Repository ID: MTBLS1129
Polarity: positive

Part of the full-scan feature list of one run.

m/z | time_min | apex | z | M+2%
124.202 | 10.01 | 5.0e3 | - | -
357.137 | 10.01 | 3.7e3 | - | -
164.118 | 10.01 | 3.5e3 | - | -
220.023 | 10.02 | 5.9e3 | - | -
532.384 | 10.03 | 6.3e3 | - | -
279.092 | 10.03 | 1.1e4 | - | -
359.241 | 10.03 | 5.2e3 | - | -
248.055 | 10.04 | 3.5e3 | - | -
230.141 | 10.04 | 2.9e3 | - | -
152.117 | 10.04 | 2.9e3 | - | -
236.073 | 10.05 | 5.3e3 | - | -
406.264 | 10.05 | 3.0e3 | - | -
220.026 | 10.07 | 5.3e3 | - | -
359.239 | 10.08 | 4.8e3 | 1 | -
245.099 | 10.09 | 2.8e3 | - | -
261.130 | 10.09 | 1.2e4 | - | -
722.553 | 10.11 | 6.3e3 | 1 | 10
236.070 | 10.11 | 5.0e3 | - | -
359.243 | 10.14 | 4.9e3 | - | -
518.493 | 10.15 | 1.2e4 | 1 | 10
625.395 | 10.15 | 3.2e3 | - | -
558.484 | 10.16 | 2.0e4 | 1 | 7
492.477 | 10.16 | 5.2e3 | 1 | 8
248.055 | 10.19 | 3.5e3 | - | -
230.138 | 10.20 | 2.9e3 | - | -
123.091 | 10.23 | 1.4e4 | - | -
230.141 | 10.24 | 2.9e3 | - | -
236.070 | 10.25 | 5.0e3 | - | -
247.167 | 10.25 | 3.5e3 | - | -
139.096 | 10.25 | 3.1e3 | - | -
158.027 | 10.29 | 3.3e3 | - | -
185.114 | 10.37 | 7.4e3 | - | -
229.142 | 10.38 | 7.5e3 | - | -
740.564 | 10.38 | 3.2e3 | - | -
247.167 | 10.42 | 3.3e3 | - | -
229.139 | 10.44 | 8.4e3 | - | -
236.073 | 10.45 | 5.4e3 | - | -
248.055 | 10.47 | 2.8e3 | - | -
164.116 | 10.50 | 3.4e3 | - | -
141.000 | 10.50 | 1.2e4 | - | -
310.312 | 10.50 | 8.1e3 | - | -
167.993 | 10.50 | 5.5e3 | - | -
280.096 | 10.50 | 5.2e3 | - | -
375.217 | 10.50 | 3.4e3 | - | -
138.102 | 10.51 | 9.3e3 | - | -
150.102 | 10.51 | 7.8e3 | - | -
111.091 | 10.51 | 1.5e4 | - | -
724.569 | 10.52 | 1.8e4 | - | -
97.075 | 10.53 | 7.9e3 | - | -
663.494 | 10.56 | 1.6e4 | 1 | 11
406.329 | 10.56 | 5.7e3 | - | -
199.187 | 10.56 | 3.8e3 | - | -
437.192 | 10.57 | 7.8e3 | 1 | -
560.503 | 10.57 | 3.2e3 | - | -
444.337 | 10.57 | 2.8e3 | 1 | -
588.530 | 10.57 | 3.0e3 | 1 | -
229.139 | 10.58 | 1.2e4 | - | -
185.113 | 10.58 | 9.0e3 | - | -
326.875 | 10.58 | 7.4e3 | - | -
425.216 | 10.58 | 6.1e3 | - | -
254.138 | 10.58 | 5.2e3 | - | -
243.941 | 10.58 | 3.8e3 | - | -
337.104 | 10.58 | 3.7e3 | - | -
361.235 | 10.58 | 2.0e4 | 1 | -
359.239 | 10.58 | 1.6e4 | - | -
149.930 | 10.58 | 1.4e4 | - | -
121.966 | 10.58 | 1.2e4 | - | -
301.073 | 10.58 | 7.3e3 | - | -
447.903 | 10.58 | 6.2e3 | - | -
534.486 | 10.58 | 5.1e3 | 1 | -
100.111 | 10.58 | 4.3e3 | - | -
177.113 | 10.58 | 4.3e3 | - | -
338.340 | 10.58 | 4.2e3 | - | -
881.752 | 10.58 | 3.6e3 | 1 | -
316.927 | 10.58 | 3.6e3 | - | -
62.930 | 10.58 | 3.5e3 | - | -
217.104 | 10.59 | 1.6e4 | - | -
236.070 | 10.59 | 1.3e4 | 1 | -
148.086 | 10.59 | 1.2e4 | - | -
713.444 | 10.59 | 1.1e4 | 1 | -
576.409 | 10.59 | 1.0e4 | - | -
532.383 | 10.59 | 9.0e3 | - | -
620.436 | 10.59 | 8.6e3 | - | -
189.113 | 10.59 | 8.6e3 | - | -
162.102 | 10.59 | 5.6e3 | - | -
191.127 | 10.59 | 5.0e3 | - | -
204.123 | 10.59 | 4.9e3 | - | -
517.386 | 10.59 | 3.1e3 | - | -
139.096 | 10.59 | 2.8e3 | - | -
163.097 | 10.59 | 1.1e4 | - | -
896.536 | 10.59 | 9.2e3 | - | -
110.071 | 10.59 | 8.9e3 | - | -
213.111 | 10.59 | 4.8e3 | - | -
190.107 | 10.59 | 4.5e3 | - | -
393.208 | 10.60 | 1.9e4 | - | -
858.591 | 10.60 | 1.9e4 | - | -
437.235 | 10.60 | 1.8e4 | - | -
721.473 | 10.60 | 1.7e4 | - | -
723.495 | 10.60 | 1.4e4 | - | -
666.487 | 10.60 | 1.4e4 | - | -
309.087 | 10.60 | 1.1e4 | - | -
306.893 | 10.60 | 6.7e3 | - | -
844.536 | 10.60 | 2.3e4 | - | -
494.809 | 10.60 | 2.2e4 | - | -
797.518 | 10.60 | 2.2e4 | - | -
385.901 | 10.60 | 1.8e4 | - | -
750.041 | 10.60 | 1.8e4 | - | -
703.846 | 10.60 | 1.6e4 | - | -
784.868 | 10.60 | 1.5e4 | - | -
328.898 | 10.60 | 1.5e4 | - | -
868.532 | 10.60 | 1.3e4 | - | -
764.057 | 10.60 | 1.1e4 | - | -
784.065 | 10.60 | 1.0e4 | - | -
802.518 | 10.60 | 1.0e4 | 1 | -
216.950 | 10.60 | 9.8e3 | - | -
860.620 | 10.60 | 8.9e3 | - | -
199.950 | 10.60 | 7.8e3 | - | -
738.529 | 10.60 | 6.7e3 | - | -
709.581 | 10.60 | 6.2e3 | - | -
862.622 | 10.60 | 4.8e3 | - | -
689.559 | 10.61 | 2.4e4 | 1 | -
390.767 | 10.61 | 2.3e4 | - | -
464.748 | 10.61 | 2.1e4 | 2 | -
404.784 | 10.61 | 2.1e4 | 2 | -
815.692 | 10.61 | 2.0e4 | - | -
416.782 | 10.61 | 1.8e4 | - | -
763.609 | 10.61 | 1.8e4 | - | -
751.050 | 10.61 | 1.7e4 | - | -
743.590 | 10.61 | 1.7e4 | - | -
778.045 | 10.61 | 1.7e4 | - | -
476.314 | 10.61 | 1.6e4 | - | -
476.753 | 10.61 | 1.6e4 | - | -
771.613 | 10.61 | 1.6e4 | - | -
870.546 | 10.61 | 1.5e4 | - | -
405.789 | 10.61 | 1.5e4 | 2 | -
257.939 | 10.61 | 1.5e4 | - | -
791.055 | 10.61 | 1.4e4 | - | -
423.767 | 10.61 | 1.4e4 | - | -
331.844 | 10.61 | 1.3e4 | - | -
477.755 | 10.61 | 1.3e4 | - | -
805.079 | 10.61 | 1.3e4 | - | -
383.786 | 10.61 | 1.2e4 | 2 | -
422.759 | 10.61 | 1.2e4 | - | -
490.813 | 10.61 | 1.2e4 | - | -
372.753 | 10.61 | 1.2e4 | - | -
776.555 | 10.61 | 1.1e4 | - | -
716.515 | 10.61 | 1.0e4 | - | -
846.498 | 10.61 | 9.3e3 | - | -
223.987 | 10.61 | 9.3e3 | - | -
455.753 | 10.61 | 9.1e3 | - | -
785.069 | 10.61 | 8.4e3 | - | -
780.065 | 10.61 | 8.1e3 | - | -
360.846 | 10.61 | 7.9e3 | - | -
749.526 | 10.61 | 7.8e3 | - | -
528.718 | 10.61 | 7.5e3 | - | -
800.520 | 10.61 | 7.1e3 | - | -
395.760 | 10.61 | 7.1e3 | - | -
373.263 | 10.61 | 7.1e3 | - | -
345.210 | 10.61 | 6.9e3 | - | -
360.219 | 10.61 | 6.8e3 | - | -
766.048 | 10.61 | 6.6e3 | - | -
544.339 | 10.61 | 6.3e3 | - | -
159.945 | 10.61 | 5.6e3 | - | -
264.268 | 10.61 | 5.1e3 | - | -
303.217 | 10.61 | 5.1e3 | - | -
100.955 | 10.61 | 2.4e4 | - | -
702.544 | 10.61 | 2.2e4 | - | -
381.741 | 10.61 | 2.0e4 | 2 | -
380.271 | 10.61 | 2.0e4 | 2 | -
577.517 | 10.61 | 1.8e4 | - | -
605.553 | 10.61 | 1.7e4 | - | -
364.258 | 10.61 | 1.6e4 | - | -
838.632 | 10.61 | 1.5e4 | 1 | -
575.502 | 10.61 | 1.5e4 | 1 | -
143.981 | 10.61 | 1.5e4 | - | -
594.490 | 10.61 | 1.5e4 | - | -
337.202 | 10.61 | 1.5e4 | - | -
601.515 | 10.61 | 1.3e4 | - | -
394.751 | 10.61 | 1.3e4 | 2 | -
421.230 | 10.61 | 1.2e4 | - | -
343.785 | 10.61 | 1.1e4 | - | -
477.765 | 10.61 | 1.1e4 | - | -
472.732 | 10.61 | 1.1e4 | 2 | -
361.272 | 10.61 | 8.6e3 | - | -
625.517 | 10.61 | 8.1e3 | - | -
450.737 | 10.61 | 7.9e3 | - | -
599.503 | 10.61 | 7.7e3 | - | -
173.928 | 10.61 | 6.6e3 | - | -
925.502 | 10.61 | 6.4e3 | - | -
327.210 | 10.61 | 6.2e3 | - | -
417.290 | 10.61 | 5.9e3 | - | -
437.784 | 10.61 | 5.5e3 | - | -
655.565 | 10.61 | 4.4e3 | - | -
627.534 | 10.62 | 2.0e4 | 1 | -
347.817 | 10.62 | 1.7e4 | - | -
379.253 | 10.62 | 1.6e4 | 2 | -
406.751 | 10.62 | 1.4e4 | 2 | -
335.166 | 10.62 | 1.3e4 | - | -
242.913 | 10.62 | 1.3e4 | - | -
407.758 | 10.62 | 1.3e4 | - | -
265.900 | 10.62 | 7.4e3 | - | -
629.548 | 10.62 | 7.2e3 | - | -
378.206 | 10.62 | 5.9e3 | - | -
420.765 | 10.62 | 5.5e3 | - | -
481.225 | 10.62 | 5.3e3 | - | -
419.755 | 10.62 | 5.2e3 | - | -
700.529 | 10.62 | 4.7e3 | - | -
429.727 | 10.62 | 4.4e3 | - | -
408.789 | 10.62 | 3.9e3 | - | -
167.984 | 10.62 | 1.2e4 | - | -
155.974 | 10.62 | 7.3e3 | - | -
463.259 | 10.62 | 7.3e3 | - | -
135.991 | 10.62 | 5.0e3 | - | -
300.893 | 10.62 | 4.7e3 | - | -
466.715 | 10.62 | 4.1e3 | - | -
102.954 | 10.62 | 3.2e3 | - | -
114.965 | 10.63 | 1.2e4 | - | -
299.887 | 10.63 | 9.2e3 | - | -
953.420 | 10.63 | 9.0e3 | - | -
127.966 | 10.63 | 8.3e3 | - | -
951.417 | 10.63 | 7.2e3 | - | -
369.351 | 10.63 | 2.3e4 | 1 | -
124.956 | 10.63 | 2.0e4 | - | -
258.887 | 10.63 | 1.5e4 | - | -
91.504 | 10.63 | 1.1e4 | - | -
303.884 | 10.63 | 8.4e3 | - | -
117.958 | 10.63 | 5.6e3 | - | -
245.914 | 10.63 | 5.0e3 | - | -
213.887 | 10.63 | 5.0e3 | - | -
209.936 | 10.63 | 4.9e3 | - | -
190.107 | 10.63 | 3.9e3 | - | -
127.456 | 10.63 | 3.2e3 | - | -
207.125 | 10.63 | 3.1e3 | - | -
111.983 | 10.64 | 2.3e4 | - | -
115.963 | 10.64 | 1.7e4 | - | -
133.927 | 10.64 | 1.3e4 | - | -
186.955 | 10.64 | 1.0e4 | - | -
99.512 | 10.64 | 1.0e4 | - | -
238.943 | 10.64 | 9.1e3 | - | -
129.952 | 10.64 | 8.3e3 | - | -
156.984 | 10.64 | 8.2e3 | - | -
254.912 | 10.64 | 8.2e3 | - | -
197.916 | 10.64 | 7.2e3 | - | -
176.952 | 10.64 | 6.8e3 | - | -
108.961 | 10.64 | 5.7e3 | - | -
243.919 | 10.64 | 5.4e3 | - | -
184.984 | 10.64 | 5.1e3 | - | -
266.935 | 10.64 | 5.0e3 | - | -
280.887 | 10.64 | 4.4e3 | - | -
296.859 | 10.64 | 4.4e3 | - | -
69.993 | 10.64 | 4.0e3 | - | -
112.977 | 10.64 | 2.1e4 | - | -
184.002 | 10.64 | 1.7e4 | - | -
98.512 | 10.64 | 1.1e4 | - | -
149.081 | 10.64 | 7.4e3 | - | -
201.974 | 10.64 | 5.5e3 | - | -
90.008 | 10.64 | 5.2e3 | - | -
277.856 | 10.64 | 5.0e3 | - | -
101.949 | 10.64 | 4.4e3 | - | -
100.509 | 10.64 | 4.2e3 | - | -
293.856 | 10.64 | 3.3e3 | - | -
199.976 | 10.64 | 3.2e3 | - | -
68.993 | 10.65 | 1.3e4 | - | -
125.082 | 10.65 | 1.2e4 | - | -
166.101 | 10.65 | 4.2e3 | - | -
294.861 | 10.65 | 4.1e3 | - | -
118.064 | 10.66 | 1.2e4 | - | -
276.895 | 10.66 | 1.0e4 | - | -
165.112 | 10.66 | 9.4e3 | - | -
154.003 | 10.66 | 5.6e3 | - | -
136.463 | 10.66 | 4.9e3 | - | -
199.186 | 10.66 | 4.2e3 | - | -
278.891 | 10.66 | 1.1e4 | - | -
61.008 | 10.66 | 9.5e3 | - | -
176.555 | 10.67 | 3.4e3 | - | -
250.893 | 10.67 | 2.9e3 | - | -
112.955 | 10.67 | 2.1e4 | - | -
149.955 | 10.67 | 7.0e3 | - | -
156.041 | 10.67 | 6.5e3 | - | -
189.961 | 10.67 | 4.9e3 | - | -
73.531 | 10.67 | 4.9e3 | - | -
123.040 | 10.68 | 1.6e4 | - | -
275.888 | 10.68 | 1.6e4 | - | -
262.919 | 10.68 | 4.1e3 | - | -
166.098 | 10.68 | 3.1e3 | - | -
248.900 | 10.68 | 7.4e3 | - | -
82.014 | 10.68 | 6.9e3 | - | -
215.924 | 10.68 | 4.9e3 | - | -
325.868 | 10.68 | 4.5e3 | - | -
372.870 | 10.69 | 4.4e3 | - | -
260.925 | 10.69 | 2.3e4 | - | -
392.815 | 10.69 | 1.3e4 | - | -
176.971 | 10.69 | 7.8e3 | - | -
265.900 | 10.70 | 4.9e3 | - | -
257.975 | 10.70 | 4.6e3 | - | -
243.922 | 10.70 | 3.3e3 | - | -
244.946 | 10.70 | 5.6e3 | - | -
56.966 | 10.70 | 4.2e3 | - | -
298.040 | 10.70 | 3.4e3 | - | -
297.875 | 10.71 | 8.3e3 | - | -
148.976 | 10.71 | 6.6e3 | - | -
257.979 | 10.71 | 4.2e3 | - | -
236.939 | 10.71 | 9.9e3 | - | -
237.907 | 10.71 | 6.9e3 | - | -
89.940 | 10.71 | 4.4e3 | - | -
168.022 | 10.72 | 4.1e3 | - | -
338.900 | 10.72 | 3.4e3 | 1 | 28
272.936 | 10.72 | 7.4e3 | - | -
315.879 | 10.73 | 3.3e3 | - | -
259.895 | 10.73 | 3.9e3 | - | -
290.944 | 10.73 | 3.1e3 | - | -
171.992 | 10.74 | 1.5e4 | - | -
226.952 | 10.74 | 3.8e3 | - | -
278.027 | 10.74 | 3.0e3 | - | -
156.964 | 10.74 | 2.9e3 | - | -
279.092 | 10.75 | 7.2e3 | 1 | -
102.012 | 10.77 | 3.6e3 | - | -
261.898 | 10.79 | 5.2e3 | - | -
302.927 | 10.81 | 6.8e3 | - | -
322.874 | 10.81 | 2.8e3 | - | -
210.936 | 10.82 | 3.4e3 | - | -
115.978 | 10.82 | 5.1e3 | - | -
218.974 | 10.83 | 1.2e4 | - | -
272.933 | 10.83 | 4.3e3 | - | -
199.976 | 10.83 | 4.0e3 | - | -
297.868 | 10.83 | 3.7e3 | - | -
363.897 | 10.84 | 3.1e3 | - | -
175.534 | 10.86 | 3.4e3 | - | -
252.971 | 10.87 | 3.0e3 | - | -
219.899 | 10.89 | 8.1e3 | - | -
261.898 | 10.89 | 5.1e3 | - | -
199.974 | 10.89 | 4.6e3 | - | -
318.897 | 10.89 | 9.2e3 | - | -
246.861 | 10.89 | 3.0e3 | - | -
252.968 | 10.90 | 3.1e3 | - | -
260.922 | 10.91 | 7.7e3 | - | -
277.867 | 10.91 | 4.1e3 | - | -
202.997 | 10.91 | 3.5e3 | - | -
325.917 | 10.91 | 3.1e3 | - | -
246.864 | 10.92 | 3.4e3 | - | -
259.895 | 10.93 | 8.9e3 | - | -
260.925 | 10.93 | 6.7e3 | - | -
155.989 | 10.93 | 4.6e3 | - | -
295.881 | 10.93 | 3.8e3 | - | -
158.482 | 10.94 | 2.9e3 | - | -
259.892 | 10.94 | 9.2e3 | - | -
166.469 | 10.94 | 4.5e3 | - | -
272.929 | 10.94 | 3.6e3 | - | -
157.464 | 10.94 | 3.3e3 | - | -
260.922 | 10.95 | 6.4e3 | - | -
152.995 | 10.95 | 3.8e3 | - | -
234.946 | 10.95 | 7.1e3 | - | -
334.871 | 10.95 | 6.2e3 | - | -
272.933 | 10.96 | 3.4e3 | - | -
142.971 | 10.96 | 1.3e4 | - | -
246.861 | 10.97 | 3.4e3 | - | -
216.086 | 10.99 | 2.8e3 | - | -
88.952 | 11.00 | 2.3e4 | - | -
77.039 | 11.00 | 1.2e4 | - | -
88.021 | 11.00 | 9.8e3 | - | -
350.836 | 11.00 | 8.9e3 | - | -
131.086 | 11.00 | 8.3e3 | - | -
280.094 | 11.00 | 5.6e3 | - | -
480.792 | 11.00 | 4.9e3 | - | -
100.116 | 11.00 | 4.4e3 | - | -
187.927 | 11.00 | 3.9e3 | - | -
287.888 | 11.01 | 2.1e4 | - | -
323.877 | 11.01 | 5.4e3 | - | -
145.955 | 11.01 | 5.0e3 | - | -
325.914 | 11.01 | 3.6e3 | - | -
255.942 | 11.01 | 1.2e4 | - | -
166.472 | 11.02 | 4.3e3 | - | -
155.989 | 11.02 | 4.3e3 | - | -
234.946 | 11.03 | 6.6e3 | - | -
279.910 | 11.03 | 3.4e3 | - | -
231.904 | 11.03 | 3.0e3 | - | -
193.927 | 11.04 | 3.2e3 | - | -
336.909 | 11.04 | 4.2e3 | - | -
72.937 | 11.05 | 3.7e3 | - | -
142.965 | 11.05 | 1.2e4 | - | -
200.995 | 11.05 | 1.1e4 | - | -
111.969 | 11.05 | 1.1e4 | - | -
236.939 | 11.08 | 7.7e3 | - | -
355.041 | 11.08 | 4.8e3 | - | -
219.896 | 11.08 | 5.6e3 | - | -
246.861 | 11.09 | 2.9e3 | - | -
155.977 | 11.10 | 4.2e3 | - | -
279.910 | 11.10 | 3.5e3 | - | -
305.899 | 11.10 | 5.0e3 | - | -
290.945 | 11.12 | 3.1e3 | - | -
234.946 | 11.13 | 5.8e3 | - | -
272.933 | 11.13 | 3.0e3 | - | -
260.922 | 11.14 | 4.8e3 | - | -
297.868 | 11.15 | 3.0e3 | - | -
279.092 | 11.22 | 5.8e3 | - | -
237.074 | 11.22 | 3.1e3 | - | -
231.904 | 11.23 | 3.3e3 | - | -
219.899 | 11.25 | 4.7e3 | - | -
237.071 | 11.26 | 3.7e3 | - | -
216.086 | 11.26 | 3.0e3 | - | -
